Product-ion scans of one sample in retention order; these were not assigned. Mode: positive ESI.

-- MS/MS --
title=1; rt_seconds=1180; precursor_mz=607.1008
177.112 <100>
133.085 <90>
188.104 <41>
144.078 <39>
221.138 <25>
124.083 <21>
102.069 <19>
333.195 <16>
419.226 <15>
377.217 <14>

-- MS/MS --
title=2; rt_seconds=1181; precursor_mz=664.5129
173.155 <100>
175.133 <54>
115.112 <46>
117.091 <39>
365.136 <34>
231.196 <30>
233.177 <28>
174.159 <21>
543.389 <19>
429.281 <16>

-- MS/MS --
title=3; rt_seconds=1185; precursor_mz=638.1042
177.112 <100>
133.086 <80>
188.105 <49>
377.214 <40>
337.104 <28>
333.187 <25>
210.116 <20>
166.092 <20>
421.241 <18>
613.346 <18>

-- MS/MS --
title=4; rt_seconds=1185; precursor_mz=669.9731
669.970 <100>
173.154 <23>
231.196 <9>
115.114 <7>
117.091 <6>
185.133 <6>
371.254 <5>
174.155 <5>
427.302 <5>
116.114 <5>

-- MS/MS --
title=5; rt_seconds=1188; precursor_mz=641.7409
641.735 <100>
133.085 <30>
377.217 <29>
177.114 <26>
166.091 <20>
333.185 <15>
283.174 <15>
144.074 <14>
421.235 <11>
188.109 <10>

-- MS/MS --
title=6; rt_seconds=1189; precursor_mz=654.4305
337.104 <100>
338.110 <37>
177.112 <29>
188.103 <27>
133.086 <19>
115.113 <13>
166.093 <11>
144.080 <9>
124.082 <9>
377.214 <8>

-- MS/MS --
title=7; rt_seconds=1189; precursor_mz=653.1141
337.105 <100>
338.111 <23>
177.113 <14>
133.087 <10>
188.105 <9>
221.140 <9>
166.090 <7>
377.213 <6>
144.077 <6>
210.115 <5>

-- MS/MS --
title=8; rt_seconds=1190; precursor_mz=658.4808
656.076 <100>
656.414 <94>
656.742 <61>
231.195 <22>
173.156 <17>
337.102 <17>
641.396 <11>
283.174 <11>
117.088 <11>
144.081 <9>

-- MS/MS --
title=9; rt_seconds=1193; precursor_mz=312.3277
312.329 <100>
149.061 <16>
111.121 <9>
105.036 <7>
169.099 <7>
167.030 <7>
273.129 <6>
121.097 <6>
204.095 <6>
271.196 <5>

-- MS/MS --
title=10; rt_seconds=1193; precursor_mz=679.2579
365.134 <100>
337.103 <51>
366.135 <29>
338.107 <7>
656.750 <7>
677.433 <6>
375.253 <4>
295.158 <4>
657.080 <3>
231.203 <3>

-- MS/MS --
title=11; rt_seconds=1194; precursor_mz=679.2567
365.136 <100>
337.105 <46>
366.140 <19>
338.113 <8>
677.495 <6>
677.536 <5>
656.754 <5>
495.274 <5>
656.085 <5>
677.406 <5>

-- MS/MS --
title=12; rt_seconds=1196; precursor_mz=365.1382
365.137 <100>
284.295 <24>
244.101 <7>
219.100 <5>
193.075 <5>
133.034 <4>
363.178 <4>
319.146 <4>
278.135 <4>
285.294 <4>

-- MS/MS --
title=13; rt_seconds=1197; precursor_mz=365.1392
365.136 <100>
284.295 <45>
251.135 <10>
279.171 <9>
285.302 <8>
363.240 <8>
191.070 <7>
176.064 <7>
107.084 <7>
177.018 <7>

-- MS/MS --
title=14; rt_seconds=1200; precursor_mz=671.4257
671.425 <100>
669.461 <43>
177.114 <37>
377.215 <23>
188.099 <23>
232.127 <20>
210.115 <20>
133.088 <20>
144.079 <18>
166.095 <16>

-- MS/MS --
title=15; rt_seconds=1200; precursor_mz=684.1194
681.280 <100>
365.140 <97>
177.111 <91>
188.105 <82>
366.135 <74>
173.148 <71>
133.085 <59>
166.089 <55>
221.137 <52>
337.103 <51>

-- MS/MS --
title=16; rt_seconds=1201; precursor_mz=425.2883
425.288 <100>
237.108 <12>
365.144 <11>
251.123 <9>
382.293 <8>
364.224 <8>
138.063 <7>
167.106 <7>
222.110 <7>
185.129 <7>

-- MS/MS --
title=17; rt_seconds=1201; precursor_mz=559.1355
559.129 <100>
225.065 <19>
557.454 <16>
357.069 <15>
223.068 <13>
356.068 <13>
373.089 <10>
365.138 <9>
224.064 <9>
261.141 <8>

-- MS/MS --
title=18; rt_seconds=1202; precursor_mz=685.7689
685.772 <100>
188.102 <21>
377.220 <20>
166.087 <19>
177.102 <17>
615.399 <15>
232.128 <13>
336.262 <13>
429.281 <12>
175.094 <12>

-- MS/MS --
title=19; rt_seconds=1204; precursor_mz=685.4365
685.430 <100>
177.113 <15>
133.087 <13>
144.077 <10>
210.117 <9>
421.241 <8>
188.103 <7>
375.202 <6>
226.953 <6>
333.195 <5>

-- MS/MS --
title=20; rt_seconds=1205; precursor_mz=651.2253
337.104 <100>
338.106 <20>
585.423 <16>
649.442 <16>
648.440 <11>
647.765 <9>
251.034 <8>
177.110 <7>
647.427 <7>
339.108 <7>

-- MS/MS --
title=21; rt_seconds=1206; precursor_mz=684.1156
226.949 <100>
216.924 <75>
232.130 <73>
177.110 <59>
333.196 <54>
254.139 <52>
166.095 <52>
133.083 <51>
188.100 <48>
144.080 <48>

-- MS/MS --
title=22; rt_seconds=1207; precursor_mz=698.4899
698.482 <100>
226.955 <12>
173.151 <7>
158.963 <4>
232.124 <3>
117.080 <3>
333.194 <3>
177.112 <3>
232.223 <3>
630.527 <3>

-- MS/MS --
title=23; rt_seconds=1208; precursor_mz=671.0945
671.088 <100>
669.477 <24>
188.101 <16>
216.922 <13>
226.956 <13>
177.112 <13>
669.418 <11>
133.089 <9>
123.047 <9>
210.121 <9>

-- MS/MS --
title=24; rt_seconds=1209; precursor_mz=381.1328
381.132 <100>
336.228 <45>
291.168 <32>
234.111 <14>
279.167 <13>
236.126 <13>
112.078 <11>
178.088 <11>
237.128 <9>
126.094 <9>

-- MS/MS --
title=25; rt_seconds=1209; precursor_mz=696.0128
226.952 <100>
173.155 <30>
216.919 <28>
671.088 <21>
231.197 <20>
218.918 <20>
188.107 <19>
210.116 <18>
214.159 <17>
144.075 <16>

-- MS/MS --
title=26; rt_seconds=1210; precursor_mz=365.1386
365.135 <100>
158.963 <22>
243.094 <8>
226.938 <7>
137.056 <5>
231.063 <5>
281.078 <5>
111.080 <5>
363.290 <5>
309.162 <4>

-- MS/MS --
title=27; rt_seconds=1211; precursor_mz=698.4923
698.487 <100>
226.953 <4>
173.154 <2>
158.965 <2>
177.112 <2>
377.217 <2>
133.089 <1>
214.156 <1>
188.102 <1>
231.195 <1>

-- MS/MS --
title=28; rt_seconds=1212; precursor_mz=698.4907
698.486 <100>
226.952 <4>
173.154 <3>
218.917 <2>
185.136 <2>
158.963 <1>
144.076 <1>
166.091 <1>
175.097 <1>
188.104 <1>

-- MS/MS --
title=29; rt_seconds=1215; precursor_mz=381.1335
381.132 <100>
336.228 <86>
291.171 <63>
234.111 <18>
279.169 <13>
337.218 <12>
293.192 <12>
180.100 <11>
178.089 <10>
112.078 <9>

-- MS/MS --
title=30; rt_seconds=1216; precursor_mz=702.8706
226.951 <100>
698.987 <65>
699.488 <57>
699.987 <25>
700.435 <25>
158.964 <21>
700.103 <20>
362.924 <19>
700.490 <15>
700.769 <13>

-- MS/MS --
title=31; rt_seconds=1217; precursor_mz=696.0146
226.951 <100>
173.154 <97>
216.923 <64>
231.194 <44>
420.885 <26>
352.897 <25>
214.156 <25>
371.239 <23>
185.134 <22>
158.965 <22>

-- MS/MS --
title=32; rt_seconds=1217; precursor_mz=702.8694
226.951 <100>
699.489 <92>
698.986 <59>
699.987 <50>
158.964 <30>
700.101 <23>
700.773 <22>
700.434 <21>
362.926 <15>
700.490 <11>

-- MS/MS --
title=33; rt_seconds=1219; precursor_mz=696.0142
226.952 <100>
173.155 <84>
231.196 <45>
218.918 <43>
216.922 <37>
115.112 <33>
243.176 <25>
671.080 <24>
214.156 <23>
174.158 <23>

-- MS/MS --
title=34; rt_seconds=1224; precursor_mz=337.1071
337.102 <100>
335.222 <9>
335.160 <7>
213.108 <7>
140.062 <7>
279.039 <6>
164.994 <5>
290.227 <5>
183.119 <5>
182.090 <5>

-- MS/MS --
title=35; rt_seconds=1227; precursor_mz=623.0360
540.008 <100>
623.032 <94>
477.987 <44>
455.985 <27>
558.015 <25>
393.973 <19>
475.996 <17>
541.011 <16>
415.971 <14>
351.959 <10>

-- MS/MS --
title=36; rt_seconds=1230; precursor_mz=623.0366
623.031 <100>
540.005 <88>
477.988 <31>
558.015 <22>
393.973 <22>
475.994 <15>
331.954 <13>
455.987 <13>
413.971 <12>
415.969 <11>

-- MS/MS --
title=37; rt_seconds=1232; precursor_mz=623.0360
623.032 <100>
540.006 <88>
477.990 <34>
558.017 <30>
455.989 <21>
475.994 <17>
393.971 <17>
351.959 <11>
541.011 <10>
415.972 <9>

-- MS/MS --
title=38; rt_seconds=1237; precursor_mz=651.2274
337.104 <100>
338.109 <21>
337.069 <11>
276.888 <7>
163.107 <7>
512.985 <7>
406.913 <7>
133.965 <7>
608.292 <6>
570.371 <6>

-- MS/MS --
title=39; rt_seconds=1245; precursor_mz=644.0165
644.013 <100>
421.121 <10>
363.107 <9>
224.073 <9>
124.084 <9>
513.435 <9>
575.736 <8>
435.079 <8>
602.039 <8>
505.796 <8>

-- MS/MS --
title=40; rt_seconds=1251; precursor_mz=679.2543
365.135 <100>
337.101 <22>
366.140 <18>
338.109 <17>
622.031 <14>
541.256 <12>
602.033 <10>
365.090 <8>
569.206 <7>
526.544 <6>

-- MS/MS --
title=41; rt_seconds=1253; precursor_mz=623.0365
540.005 <100>
623.033 <100>
477.990 <39>
558.016 <39>
393.971 <29>
475.994 <26>
455.987 <21>
413.976 <16>
541.008 <15>
415.972 <14>

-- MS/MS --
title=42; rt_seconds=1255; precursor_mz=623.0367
623.031 <100>
540.006 <87>
477.989 <33>
558.016 <29>
475.994 <20>
393.968 <18>
455.986 <18>
413.979 <13>
331.952 <12>
415.973 <11>

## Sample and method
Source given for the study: Colostethus panamansis
MS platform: maXis
Sample: extract: ethyl acetate; medium: R2A broth; setting: dorsal skin
Dataset: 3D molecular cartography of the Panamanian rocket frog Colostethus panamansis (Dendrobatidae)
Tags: Colostethus panamansis, 3D molecular cartography, skin-associated bacteria
MassIVE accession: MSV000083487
